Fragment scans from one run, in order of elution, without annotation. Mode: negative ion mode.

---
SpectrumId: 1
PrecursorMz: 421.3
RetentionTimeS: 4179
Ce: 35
mz_values: [201.2,247.2,306.3,325.3,339.5,343.4,350.3,357.3,361.1,374.6,375.4,377.0,385.3,386.3,389.5,403.1,404.3,405.0]
intensity_values: [109,116,99,140,263,246,118,796,163,449,414,490,485,148,136,999,187,193]

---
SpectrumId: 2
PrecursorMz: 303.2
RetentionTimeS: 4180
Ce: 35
mz_values: [285.2]
intensity_values: [999]

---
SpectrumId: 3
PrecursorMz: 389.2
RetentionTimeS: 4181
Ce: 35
mz_values: [127.0,157.0,213.4,247.2,259.3,273.1,275.3,283.4,303.3,313.2,327.2,343.2,345.1,353.4,371.3,372.2,373.3,375.2]
intensity_values: [57,87,69,130,90,129,143,66,54,87,128,350,118,94,999,73,75,57]

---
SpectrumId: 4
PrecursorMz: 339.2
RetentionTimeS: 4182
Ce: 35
mz_values: [183.1,277.2,295.2,321.2,323.3]
intensity_values: [85,48,125,999,151]

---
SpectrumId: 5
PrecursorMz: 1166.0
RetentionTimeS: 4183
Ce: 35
mz_values: [906.2,1006.1,1097.3,1147.2]
intensity_values: [231,999,75,56]

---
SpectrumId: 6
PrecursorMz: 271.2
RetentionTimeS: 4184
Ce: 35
mz_values: [92.9,193.2,209.2,211.0,225.1,227.1,235.0,243.2,251.1,253.3,255.3]
intensity_values: [41,44,149,59,485,999,53,48,48,828,432]

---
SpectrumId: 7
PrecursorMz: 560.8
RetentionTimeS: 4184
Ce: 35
mz_values: [325.9,391.1,464.3,476.2,485.9,492.7,505.3,514.1,514.9,515.9,517.4,523.2,524.0,529.2,531.0,542.1,543.3,552.6]
intensity_values: [64,88,153,105,83,165,83,999,201,81,133,83,179,125,87,82,151,192]

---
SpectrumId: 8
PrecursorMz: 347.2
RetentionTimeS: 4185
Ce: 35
mz_values: [235.2,255.3,269.2,285.2,311.3,329.2,331.5]
intensity_values: [44,49,68,159,177,999,41]

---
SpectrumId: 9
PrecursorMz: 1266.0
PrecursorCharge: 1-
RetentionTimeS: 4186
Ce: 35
mz_values: [1006.1,1106.1,1219.2,1245.6]
intensity_values: [225,999,107,83]

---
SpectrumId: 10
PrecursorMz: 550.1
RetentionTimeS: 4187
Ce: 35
mz_values: [159.8,219.9,309.1,428.2,429.9,453.5,454.2,475.6,478.4,504.0,506.5,508.9,511.5,513.3,514.1,531.6,532.6,534.9]
intensity_values: [105,719,102,79,179,124,999,131,102,251,234,96,84,78,691,271,244,89]

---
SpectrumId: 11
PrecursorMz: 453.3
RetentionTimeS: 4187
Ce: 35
mz_values: [160.8,403.7,407.3,409.4,417.2,435.2,444.1]
intensity_values: [43,50,999,48,56,244,51]

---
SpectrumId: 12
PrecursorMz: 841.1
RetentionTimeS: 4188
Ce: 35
mz_values: [437.3,446.2,451.5,468.2,492.4,690.1,694.9,738.9,743.0,777.2,797.2,804.9,818.0,824.0]
intensity_values: [67,183,194,128,124,193,434,255,707,258,781,204,999,300]

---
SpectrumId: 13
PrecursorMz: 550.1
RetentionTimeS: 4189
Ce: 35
mz_values: [201.8,219.9,243.0,403.2,421.1,453.6,454.3,504.0,505.6,513.6,514.2,531.6,532.6]
intensity_values: [109,640,86,48,45,47,999,58,127,157,543,47,130]

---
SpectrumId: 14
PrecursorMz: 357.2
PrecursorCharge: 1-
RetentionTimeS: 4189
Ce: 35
mz_values: [311.0,312.7,321.4,323.3,339.3,341.2]
intensity_values: [79,48,40,128,999,182]

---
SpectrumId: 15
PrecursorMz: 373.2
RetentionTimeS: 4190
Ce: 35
mz_values: [327.2,328.8,337.3,355.3,357.3]
intensity_values: [230,102,91,999,104]

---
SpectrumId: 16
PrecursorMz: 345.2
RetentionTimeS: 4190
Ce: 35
mz_values: [249.4,251.2,265.4,267.4,280.9,283.2,285.1,300.8,309.2,310.1,311.3,327.2]
intensity_values: [62,88,42,45,51,76,52,99,200,44,70,999]

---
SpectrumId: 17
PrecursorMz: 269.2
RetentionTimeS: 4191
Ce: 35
mz_values: [99.0,168.9,183.2,210.9,225.2,251.2,253.0]
intensity_values: [58,41,76,58,320,999,49]

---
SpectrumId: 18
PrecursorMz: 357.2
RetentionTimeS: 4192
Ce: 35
mz_values: [243.1,311.3,313.1,323.3,339.3,341.3]
intensity_values: [70,89,43,67,999,123]

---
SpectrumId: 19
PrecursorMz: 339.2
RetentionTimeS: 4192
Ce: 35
mz_values: [183.0,268.3,271.3,275.3,295.1,321.2,323.4]
intensity_values: [55,53,41,69,260,999,135]

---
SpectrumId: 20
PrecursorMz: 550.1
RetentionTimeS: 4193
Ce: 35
mz_values: [201.9,219.9,286.9,396.6,438.3,454.1,501.8,503.8,504.5,513.5,514.2,531.7,532.6,541.1]
intensity_values: [57,552,58,46,47,999,93,169,84,176,377,231,124,219]

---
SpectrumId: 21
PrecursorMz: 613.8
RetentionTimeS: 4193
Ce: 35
mz_values: [355.2,449.2,465.1,494.8,513.4,541.3,545.2,551.3,560.7,567.2,569.1,575.2,578.2,580.9,589.1,594.6,595.9,598.2]
intensity_values: [556,203,399,999,239,328,564,563,268,872,463,264,757,454,205,856,664,486]

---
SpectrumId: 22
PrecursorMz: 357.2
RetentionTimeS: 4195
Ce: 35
mz_values: [285.3,311.0,321.1,323.4,339.3,341.3]
intensity_values: [43,61,47,63,999,166]

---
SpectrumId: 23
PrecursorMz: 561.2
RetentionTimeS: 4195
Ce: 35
mz_values: [236.8,270.1,335.2,363.4,415.3,444.8,448.3,468.9,490.0,499.3,507.2,515.3,516.7,523.4,525.7,533.0,537.8,542.8]
intensity_values: [283,229,242,212,219,220,248,183,299,234,583,999,420,378,248,393,521,717]

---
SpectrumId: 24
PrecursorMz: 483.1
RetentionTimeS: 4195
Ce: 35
mz_values: [169.2,263.1,303.1,365.3,402.3,411.4,421.5,431.1,436.9,439.5,440.4,441.8,446.3,447.2,451.8,455.4,465.6,474.6]
intensity_values: [157,141,238,193,188,168,137,223,462,307,542,171,380,496,642,180,611,999]

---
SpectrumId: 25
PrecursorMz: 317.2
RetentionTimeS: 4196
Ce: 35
mz_values: [299.2]
intensity_values: [999]

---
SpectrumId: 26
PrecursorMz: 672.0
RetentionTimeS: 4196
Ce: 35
mz_values: [482.0,523.0,525.3,555.6,597.3,602.4,604.2,611.3,625.2,626.2,649.2,653.4,654.3,654.9,656.7,659.2,662.7,669.8]
intensity_values: [333,255,453,312,492,762,239,528,679,352,235,577,593,296,831,999,298,389]

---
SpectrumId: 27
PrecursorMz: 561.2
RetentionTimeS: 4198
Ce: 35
mz_values: [387.0,414.3,418.7,437.0,472.5,489.3,497.0,506.9,510.6,514.4,515.3,517.0,523.4,525.1,529.8,542.7,543.4,545.7]
intensity_values: [198,392,316,253,300,210,542,182,304,641,358,377,519,519,936,999,251,291]

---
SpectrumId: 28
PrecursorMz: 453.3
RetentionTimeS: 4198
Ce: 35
mz_values: [200.9,317.5,385.5,388.3,407.4,409.0,415.1,418.1,435.1,435.9]
intensity_values: [47,62,80,59,999,82,41,55,84,54]

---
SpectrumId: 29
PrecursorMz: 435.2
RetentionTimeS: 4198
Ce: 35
mz_values: [245.4,304.9,333.0,334.1,345.2,354.9,371.2,372.3,385.6,388.9,389.9,391.1,391.9,400.2,416.4,417.3,419.5,429.9]
intensity_values: [100,150,126,76,112,84,116,87,204,455,134,145,76,999,265,350,126,240]

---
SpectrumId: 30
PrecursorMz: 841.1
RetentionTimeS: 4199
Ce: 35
mz_values: [463.9,466.4,468.5,482.1,501.5,510.1,555.2,585.6,737.5,755.9,768.2,772.2,793.4,794.2,796.3,822.1,823.4,824.1]
intensity_values: [299,229,273,313,109,324,475,358,88,298,774,999,324,726,230,212,472,269]

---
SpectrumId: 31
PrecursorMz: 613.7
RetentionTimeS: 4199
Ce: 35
mz_values: [233.2,323.0,411.0,455.1,466.2,479.2,506.8,545.6,551.5,567.6,576.3,579.2,593.1,595.2,596.5,604.1,606.1,613.8]
intensity_values: [156,120,127,346,226,167,259,244,300,999,120,198,150,407,619,325,192,178]

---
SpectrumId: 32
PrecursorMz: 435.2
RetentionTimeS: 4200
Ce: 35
mz_values: [287.1,309.1,325.0,335.2,351.2,353.4,355.2,363.5,371.4,389.0,389.9,391.2,399.3,400.4,403.1,407.2,412.1,417.5]
intensity_values: [216,118,179,333,130,723,143,215,114,679,259,272,466,999,162,309,106,636]

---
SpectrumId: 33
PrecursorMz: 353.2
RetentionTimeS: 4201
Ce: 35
mz_values: [317.1,335.2,337.3]
intensity_values: [57,999,220]

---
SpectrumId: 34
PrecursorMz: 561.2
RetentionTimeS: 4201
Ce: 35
mz_values: [185.0,313.0,319.0,337.3,391.5,410.3,421.3,431.2,447.1,463.0,473.5,501.1,515.1,517.2,518.1,525.3,535.4,543.2]
intensity_values: [340,453,248,241,228,304,165,578,420,258,999,176,842,366,590,685,396,924]

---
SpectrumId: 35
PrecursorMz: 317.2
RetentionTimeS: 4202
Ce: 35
mz_values: [271.0,299.3]
intensity_values: [72,999]

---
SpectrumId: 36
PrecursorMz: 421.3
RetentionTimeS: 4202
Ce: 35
mz_values: [143.2,171.1,293.0,321.1,325.4,337.1,339.4,353.2,357.2,364.1,374.4,375.1,377.3,378.1,383.4,385.1,403.1,412.5]
intensity_values: [61,87,60,120,221,152,108,106,331,90,150,197,205,129,71,62,999,75]

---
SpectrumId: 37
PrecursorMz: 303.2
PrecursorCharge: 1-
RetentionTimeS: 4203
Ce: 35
mz_values: [285.2]
intensity_values: [999]

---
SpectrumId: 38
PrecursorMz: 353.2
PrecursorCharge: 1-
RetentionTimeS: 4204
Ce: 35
mz_values: [259.4,317.3,335.4,337.3]
intensity_values: [66,43,999,122]

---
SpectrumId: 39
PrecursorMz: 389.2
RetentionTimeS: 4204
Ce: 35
mz_values: [185.2,259.4,271.2,275.4,289.2,292.9,299.2,303.3,325.3,329.4,343.2,345.3,353.2,356.2,368.0,370.8,371.4,372.2]
intensity_values: [80,43,53,83,217,103,63,62,57,44,382,249,286,41,75,202,999,114]

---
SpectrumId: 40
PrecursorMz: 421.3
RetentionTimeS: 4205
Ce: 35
mz_values: [194.8,231.3,243.2,257.2,325.4,333.2,339.5,348.4,357.3,372.8,375.1,376.9,383.8,384.9,386.0,391.5,403.3,407.2]
intensity_values: [162,212,277,160,209,231,281,146,999,295,830,246,285,162,366,195,638,176]

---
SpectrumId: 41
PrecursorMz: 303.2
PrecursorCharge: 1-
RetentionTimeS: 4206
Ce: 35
mz_values: [285.2,287.3]
intensity_values: [999,58]

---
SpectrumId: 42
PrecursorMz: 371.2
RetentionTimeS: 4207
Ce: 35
mz_values: [303.0,325.3,335.2,353.3,355.2]
intensity_values: [50,70,86,999,87]

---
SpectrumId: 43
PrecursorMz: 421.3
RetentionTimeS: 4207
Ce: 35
mz_values: [153.1,325.1,336.4,338.3,339.3,341.6,352.7,357.1,357.7,363.3,375.3,376.8,377.7,385.3,400.1,403.3,405.2,412.0]
intensity_values: [82,172,84,75,158,101,206,315,173,103,455,338,100,322,93,999,118,114]

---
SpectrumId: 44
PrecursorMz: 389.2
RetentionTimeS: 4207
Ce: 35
mz_values: [145.2,157.0,185.2,187.1,247.2,260.9,275.4,277.0,289.3,325.1,329.2,335.3,339.4,343.2,345.2,353.3,371.3,372.1]
intensity_values: [109,112,88,103,84,109,218,113,207,178,105,81,120,471,79,225,999,142]

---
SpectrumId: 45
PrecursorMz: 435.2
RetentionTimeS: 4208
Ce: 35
mz_values: [257.0,270.9,277.1,291.2,297.2,321.3,331.7,335.3,339.2,361.5,371.5,389.0,390.8,399.2,400.0,404.3,416.2,417.1]
intensity_values: [138,249,183,140,204,340,128,194,219,86,106,166,258,271,730,148,81,999]

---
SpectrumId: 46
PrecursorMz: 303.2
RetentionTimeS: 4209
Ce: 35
mz_values: [285.2]
intensity_values: [999]

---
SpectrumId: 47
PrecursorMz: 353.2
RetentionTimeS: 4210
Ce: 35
mz_values: [259.5,317.3,335.3,337.3]
intensity_values: [45,51,999,171]

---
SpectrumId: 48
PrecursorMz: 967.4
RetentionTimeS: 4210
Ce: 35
mz_values: [806.8,840.9,903.1,920.9,931.0,945.2,947.3,949.4,950.1]
intensity_values: [325,320,73,211,802,194,59,999,247]

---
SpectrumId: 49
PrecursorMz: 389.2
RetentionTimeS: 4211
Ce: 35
mz_values: [159.1,233.2,243.2,275.2,289.3,293.1,294.1,300.9,311.3,314.6,331.2,343.2,345.6,353.2,357.2,361.1,371.3,372.4]
intensity_values: [89,153,90,182,119,207,115,207,104,145,116,351,118,242,200,261,999,300]

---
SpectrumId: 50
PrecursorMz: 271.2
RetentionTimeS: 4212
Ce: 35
mz_values: [92.8,209.1,211.1,213.2,225.2,227.2,235.2,253.2,255.3]
intensity_values: [50,107,57,65,336,999,135,975,630]

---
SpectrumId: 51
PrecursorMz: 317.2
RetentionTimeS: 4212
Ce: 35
mz_values: [299.3]
intensity_values: [999]

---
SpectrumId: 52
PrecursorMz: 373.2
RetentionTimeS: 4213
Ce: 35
mz_values: [231.2,245.2,269.3,273.2,285.6,327.2,328.3,329.3,337.4,355.3,356.0,357.3]
intensity_values: [53,46,43,79,73,493,54,69,154,999,115,88]

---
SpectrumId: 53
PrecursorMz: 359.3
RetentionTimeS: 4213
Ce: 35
mz_values: [313.1,325.2,341.3,343.2]
intensity_values: [40,64,999,119]

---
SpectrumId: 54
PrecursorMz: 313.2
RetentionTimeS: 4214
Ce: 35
mz_values: [169.2,183.2,197.3,213.1,233.3,243.0,249.4,251.2,253.4,259.3,267.4,268.8,269.4,277.4,282.6,295.3,296.1,297.2]
intensity_values: [74,187,192,60,44,132,46,190,132,67,92,110,46,204,44,999,96,58]

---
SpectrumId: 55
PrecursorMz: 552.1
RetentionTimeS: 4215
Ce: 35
mz_values: [203.8,219.9,221.8,385.1,387.1,442.9,453.5,454.3,455.5,456.2,472.4,484.2,489.2,506.1,507.9,514.0,516.2,523.6]
intensity_values: [290,196,607,221,263,286,208,231,943,999,249,233,331,350,429,517,528,244]

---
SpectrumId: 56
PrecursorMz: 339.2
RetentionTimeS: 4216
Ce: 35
mz_values: [293.3,295.0,311.6,321.3,323.3]
intensity_values: [44,83,54,999,144]

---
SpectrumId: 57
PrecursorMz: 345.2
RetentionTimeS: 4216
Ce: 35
mz_values: [249.5,300.9,309.3,311.2,327.2]
intensity_values: [54,104,155,77,999]

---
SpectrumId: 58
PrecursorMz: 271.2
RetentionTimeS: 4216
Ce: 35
mz_values: [93.0,209.2,211.1,213.2,225.2,227.2,235.2,253.3,255.2]
intensity_values: [75,47,97,45,226,999,125,743,556]

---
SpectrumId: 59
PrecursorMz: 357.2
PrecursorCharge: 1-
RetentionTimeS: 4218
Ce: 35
mz_values: [285.3,311.2,313.2,323.3,339.3,341.4]
intensity_values: [51,68,57,103,999,127]

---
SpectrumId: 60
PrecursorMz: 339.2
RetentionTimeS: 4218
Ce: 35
mz_values: [295.0,321.2,323.3]
intensity_values: [124,999,53]

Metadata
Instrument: LTQ-FT (Thermo Fisher Scientific)
This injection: blank injection
Title: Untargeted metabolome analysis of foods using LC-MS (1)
